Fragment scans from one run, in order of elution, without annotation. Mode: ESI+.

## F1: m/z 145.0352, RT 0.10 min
# m/z, Intensity (%)
56.965, 4
84.960, 100
97.008, 4
99.044, 6
102.970, 25
120.981, 11
122.019, 60

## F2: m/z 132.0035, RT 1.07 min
# m/z, Intensity (%)
71.929, 9
72.937, 73
74.931, 7
84.960, 6
86.096, 10
88.004, 11
88.023, 9
89.002, 6
89.940, 6
90.903, 21
90.948, 45
97.008, 18
99.003, 53
107.950, 10
108.958, 12
113.964, 50
122.019, 100
125.961, 10

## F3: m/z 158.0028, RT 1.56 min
# m/z, Intensity (%)
55.935, 26
72.937, 5
74.931, 4
78.997, 7
88.968, 5
90.948, 7
97.008, 39
106.992, 42
107.951, 5
125.003, 100
125.961, 7
128.951, 27
135.945, 15
146.961, 20
153.956, 11

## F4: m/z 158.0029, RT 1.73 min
# m/z, Intensity (%)
55.935, 26
74.931, 6
78.997, 8
88.968, 5
90.948, 6
97.008, 40
106.992, 37
107.950, 5
125.003, 100
125.961, 7
128.951, 27
135.945, 13
146.961, 21
153.956, 8

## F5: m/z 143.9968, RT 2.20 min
# m/z, Intensity (%)
56.965, 7
70.013, 6
79.018, 39
84.960, 100
85.040, 5
88.023, 24
102.970, 23
120.024, 5
120.981, 12
121.966, 6
122.019, 28

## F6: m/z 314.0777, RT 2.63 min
# m/z, Intensity (%)
68.050, 5
92.049, 24
93.053, 5
108.044, 46
109.048, 11
155.069, 7
156.011, 11
156.077, 100
157.015, 9
157.081, 20
158.007, 75
158.082, 10
159.010, 8
220.018, 13
245.103, 23
246.107, 7
247.108, 6
314.080, 38

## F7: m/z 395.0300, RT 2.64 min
# m/z, Intensity (%)
349.026, 9
352.013, 6
367.039, 86
370.026, 12
385.049, 100
386.051, 7

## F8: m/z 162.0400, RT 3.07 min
# m/z, Intensity (%)
73.029, 5
80.945, 12
84.960, 70
98.955, 5
102.970, 9
105.033, 23
116.966, 31
120.981, 5
121.016, 23
138.986, 7
139.027, 26
139.982, 100
140.030, 18
145.064, 5
162.043, 30

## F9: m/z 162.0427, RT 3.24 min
# m/z, Intensity (%)
56.965, 4
60.028, 4
62.066, 5
80.945, 7
84.960, 82
102.970, 9
116.966, 53
121.016, 33
136.845, 6
138.986, 12
139.027, 42
139.982, 100
140.030, 22
162.043, 40

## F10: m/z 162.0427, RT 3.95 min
# m/z, Intensity (%)
61.918, 7
73.028, 12
84.960, 52
96.928, 9
121.016, 95
139.027, 65
139.982, 53
162.043, 100

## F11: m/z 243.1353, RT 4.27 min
# m/z, Intensity (%)
57.070, 9
58.005, 5
71.086, 10
80.948, 10
82.945, 8
85.101, 6
243.137, 100

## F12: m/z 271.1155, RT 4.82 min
# m/z, Intensity (%)
80.948, 31
82.945, 10
87.073, 6
187.187, 7
230.140, 16
271.116, 100

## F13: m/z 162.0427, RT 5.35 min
# m/z, Intensity (%)
95.060, 4
121.016, 100
121.076, 4
122.071, 4
122.084, 5
139.027, 79
162.043, 96

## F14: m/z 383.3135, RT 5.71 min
# m/z, Intensity (%)
53.038, 2
64.978, 3
80.948, 48
82.945, 5
87.044, 4
116.929, 3
233.758, 3
257.839, 3
317.354, 3
383.315, 100

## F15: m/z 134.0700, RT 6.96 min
# m/z, Intensity (%)
89.002, 15
90.001, 100
91.001, 40
98.007, 8
99.006, 68
100.006, 20
119.957, 18
120.965, 5
121.957, 4
134.071, 73

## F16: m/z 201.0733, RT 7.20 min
# m/z, Intensity (%)
90.977, 7
101.060, 11
128.143, 13
150.031, 7
166.016, 6
201.074, 100

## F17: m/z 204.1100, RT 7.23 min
# m/z, Intensity (%)
64.978, 7
90.977, 31
99.875, 8
106.057, 6
121.016, 8
121.076, 9
139.027, 26
151.097, 5
162.043, 100
162.103, 27
162.907, 12
162.998, 22
163.046, 7
163.098, 13
163.122, 6
176.834, 6
187.097, 8
204.113, 66

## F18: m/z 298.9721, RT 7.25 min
# m/z, Intensity (%)
87.044, 13
87.977, 6
90.977, 36
162.998, 100
184.889, 17
230.985, 6

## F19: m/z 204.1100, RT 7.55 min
# m/z, Intensity (%)
90.977, 60
121.076, 16
122.071, 20
124.086, 9
135.092, 12
139.026, 12
161.108, 9
162.043, 100
162.103, 56
162.908, 11
162.998, 55
163.087, 15
163.099, 15
164.081, 11
186.102, 29
187.098, 38

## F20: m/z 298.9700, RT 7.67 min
# m/z, Intensity (%)
87.044, 8
90.977, 40
162.998, 100
184.889, 21
230.985, 8

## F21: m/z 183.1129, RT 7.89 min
# m/z, Intensity (%)
59.061, 12
74.938, 5
98.961, 5
114.956, 33
115.964, 22
116.972, 43
117.980, 100
125.071, 5
132.967, 23
133.974, 8
139.988, 10
140.995, 5
141.984, 5
161.970, 22

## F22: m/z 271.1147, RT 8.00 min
# m/z, Intensity (%)
78.871, 2
99.080, 3
118.152, 3
124.087, 3
131.061, 2
135.003, 15
148.087, 4
162.998, 5
189.112, 3
207.792, 3
230.140, 14
271.115, 100

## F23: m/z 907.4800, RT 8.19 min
# m/z, Intensity (%)
90.977, 43
158.964, 55
226.952, 100
227.955, 4
362.926, 16
430.914, 12
583.255, 5

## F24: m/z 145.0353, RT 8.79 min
# m/z, Intensity (%)
84.960, 100
102.970, 24
120.981, 12
122.019, 38

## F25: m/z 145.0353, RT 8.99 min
# m/z, Intensity (%)
84.960, 100
102.970, 24
120.981, 11
122.019, 34

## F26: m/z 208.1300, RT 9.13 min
# m/z, Intensity (%)
84.960, 100
102.970, 22
120.981, 6
125.986, 20
143.997, 47
149.060, 58
184.970, 16
208.134, 46

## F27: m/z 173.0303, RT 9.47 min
# m/z, Intensity (%)
84.960, 6
89.940, 4
90.903, 34
99.003, 5
107.950, 5
108.914, 5
122.019, 34
125.961, 8
130.967, 16
131.930, 34
132.004, 14
148.977, 26
149.941, 100
149.961, 5
150.014, 59
167.951, 7

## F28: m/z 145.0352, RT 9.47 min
# m/z, Intensity (%)
84.960, 100
102.970, 24
120.981, 11
122.019, 52

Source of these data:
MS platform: Q Exactive
Run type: blank
Method: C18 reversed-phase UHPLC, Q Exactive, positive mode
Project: EMP 500 Metabolomics
